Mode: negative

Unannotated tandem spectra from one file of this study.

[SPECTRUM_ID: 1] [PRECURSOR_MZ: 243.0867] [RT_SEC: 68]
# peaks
58.1133=5%
59.5370=5%
81.3902=4%
84.2035=5%
120.7824=5%
146.9598=100%
174.9544=18%
221.3041=7%
225.9010=5%

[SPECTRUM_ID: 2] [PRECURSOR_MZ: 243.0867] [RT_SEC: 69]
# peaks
86.0828=8%
113.0907=8%
127.8916=8%
146.9597=99%
174.9552=100%
201.9259=8%

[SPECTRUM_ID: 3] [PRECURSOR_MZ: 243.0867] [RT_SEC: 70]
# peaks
52.8767=5%
54.1119=5%
55.3086=5%
70.6447=5%
78.4396=5%
111.3953=5%
122.1799=5%
146.9601=100%
174.9547=23%
187.0224=5%

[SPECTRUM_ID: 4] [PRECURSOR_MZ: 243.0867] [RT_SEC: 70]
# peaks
102.0322=7%
104.9365=7%
146.9599=92%
174.9549=100%

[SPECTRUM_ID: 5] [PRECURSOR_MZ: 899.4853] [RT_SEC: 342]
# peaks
71.0123=24%
101.0227=22%
119.0334=20%
167.1067=40%
203.1277=100%
290.3081=17%
304.2733=56%
309.6933=16%
694.1076=19%

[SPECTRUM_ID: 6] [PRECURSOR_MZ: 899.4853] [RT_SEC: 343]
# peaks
71.0123=95%
120.8442=79%
226.2848=80%
429.8250=91%
441.2924=77%
509.0971=100%
525.0403=87%
